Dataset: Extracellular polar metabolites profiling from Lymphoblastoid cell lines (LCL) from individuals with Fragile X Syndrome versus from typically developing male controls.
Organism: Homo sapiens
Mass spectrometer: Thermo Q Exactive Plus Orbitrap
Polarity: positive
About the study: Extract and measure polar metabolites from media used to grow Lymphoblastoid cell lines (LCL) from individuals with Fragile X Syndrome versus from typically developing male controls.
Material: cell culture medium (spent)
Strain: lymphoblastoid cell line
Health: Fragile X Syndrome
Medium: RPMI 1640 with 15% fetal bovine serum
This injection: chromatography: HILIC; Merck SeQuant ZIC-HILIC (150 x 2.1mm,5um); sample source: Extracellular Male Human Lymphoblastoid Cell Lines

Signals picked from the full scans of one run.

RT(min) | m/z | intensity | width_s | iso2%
15.33 | 236.164 | 2.0e4 | 18 | -
15.36 | 151.600 | 3.4e4 | 20 | -
15.36 | 148.060 | 2.6e4 | 38 | -
15.36 | 297.960 | 2.4e4 | 22 | -
15.38 | 230.175 | 2.7e4 | 61 | -
15.38 | 220.169 | 2.5e4 | 32 | -
15.38 | 208.133 | 2.4e4 | 19 | -
15.41 | 123.055 | 3.8e5 | 35 | -
15.41 | 74.095 | 8.7e4 | 22 | -
15.41 | 130.154 | 4.8e4 | 48 | -
15.41 | 117.074 | 2.5e4 | 15 | -
15.41 | 251.200 | 2.4e4 | 22 | -
15.43 | 218.949 | 2.5e4 | 38 | -
15.46 | 123.092 | 3.0e4 | 38 | -
15.46 | 322.258 | 3.0e4 | 16 | -
15.46 | 373.321 | 2.5e4 | 18 | -
15.46 | 100.025 | 2.2e4 | 16 | -
15.48 | 213.148 | 3.1e4 | 44 | -
15.48 | 201.160 | 3.0e4 | 19 | -
15.48 | 156.918 | 2.9e4 | 9 | -
15.48 | 198.124 | 2.5e4 | 13 | -
15.48 | 200.164 | 2.5e4 | 34 | -
15.48 | 268.176 | 2.3e4 | 12 | -
15.50 | 214.981 | 3.9e4 | 170 | -
15.50 | 221.074 | 3.2e4 | 6 | -
15.50 | 167.154 | 3.1e4 | 34 | -
15.50 | 251.185 | 2.9e4 | 23 | -
15.50 | 212.164 | 2.7e4 | 12 | -
15.50 | 127.050 | 2.7e4 | 41 | -
15.50 | 110.097 | 2.6e4 | 37 | -
15.50 | 185.165 | 2.5e4 | 10 | -
15.50 | 196.154 | 2.4e4 | 12 | -
15.50 | 219.983 | 2.1e4 | 12 | -
15.53 | 105.070 | 2.5e4 | 10 | -
15.55 | 132.166 | 4.0e4 | 35 | -
15.55 | 167.093 | 1.9e4 | 12 | -
15.58 | 124.041 | 1.6e5 | 26 | -
15.58 | 89.073 | 3.1e4 | 44 | -
15.58 | 147.055 | 2.6e4 | 12 | -
15.58 | 206.139 | 2.6e4 | 28 | -
15.58 | 114.980 | 2.5e4 | 15 | -
15.58 | 137.107 | 2.3e4 | 22 | -
15.60 | 170.092 | 3.2e4 | 53 | -
15.60 | 194.154 | 2.4e4 | 32 | -
15.60 | 146.165 | 2.1e4 | 12 | -
15.63 | 153.077 | 2.4e4 | 12 | -
15.65 | 127.074 | 2.3e4 | 12 | -
15.65 | 74.117 | 2.3e4 | 23 | -
15.68 | 183.102 | 2.9e4 | 12 | -
15.72 | 108.058 | 3.1e4 | 28 | -
15.72 | 131.070 | 3.0e4 | 40 | -
15.72 | 131.165 | 2.8e4 | 9 | -
15.72 | 150.103 | 2.5e4 | 23 | -
15.72 | 198.185 | 2.1e4 | 9 | -
15.75 | 241.216 | 2.5e4 | 9 | -
15.75 | 156.918 | 2.4e4 | 18 | -
15.75 | 178.107 | 2.2e4 | 18 | -
15.75 | 143.049 | 2.1e4 | 13 | -
15.77 | 188.942 | 3.2e4 | 10 | -
15.77 | 121.101 | 2.7e4 | 40 | -
15.77 | 172.112 | 2.5e4 | 19 | -
15.80 | 179.126 | 2.4e4 | 23 | -
15.80 | 121.040 | 2.4e4 | 26 | -
15.80 | 115.954 | 2.3e4 | 13 | -
15.82 | 104.082 | 6.5e4 | 35 | -
15.82 | 196.154 | 2.5e4 | 7 | -
15.85 | 130.155 | 5.4e4 | 54 | -
15.85 | 142.097 | 2.4e4 | 9 | -
15.85 | 170.154 | 2.1e4 | 12 | -
15.87 | 183.113 | 2.8e4 | 7 | -
15.87 | 232.169 | 2.8e4 | 38 | -
15.87 | 165.070 | 2.5e4 | 15 | -
15.87 | 173.209 | 2.0e4 | 10 | -
15.89 | 75.103 | 2.6e4 | 10 | -
15.89 | 164.128 | 2.6e4 | 34 | -
15.92 | 124.041 | 1.5e5 | 19 | -
15.92 | 183.102 | 3.2e4 | 16 | -
15.92 | 108.057 | 2.9e4 | 29 | -
15.92 | 137.082 | 2.7e4 | 10 | -
15.92 | 148.060 | 2.0e4 | 15 | -
15.94 | 373.321 | 3.2e4 | 13 | -
15.94 | 185.117 | 2.9e4 | 23 | -
15.97 | 74.077 | 2.0e4 | 7 | -
15.99 | 297.960 | 2.7e4 | 20 | -
16.02 | 74.095 | 9.9e4 | 23 | -
16.02 | 100.025 | 2.0e4 | 7 | -
16.04 | 374.903 | 4.2e4 | 98 | -
16.04 | 219.983 | 3.1e4 | 31 | -
16.07 | 172.146 | 3.2e4 | 34 | -
16.07 | 187.108 | 2.7e4 | 10 | -
16.07 | 181.133 | 2.2e4 | 19 | -
16.09 | 531.350 | 3.0e4 | 26 | -
16.11 | 139.123 | 3.7e5 | 28 | -
16.11 | 187.945 | 3.3e4 | 16 | -
16.11 | 123.117 | 2.4e4 | 10 | -
16.11 | 153.077 | 2.3e4 | 15 | -
16.11 | 193.122 | 2.3e4 | 13 | -
16.14 | 125.096 | 2.8e4 | 16 | -
16.14 | 236.149 | 2.3e4 | 22 | -
16.14 | 199.133 | 2.1e4 | 10 | -
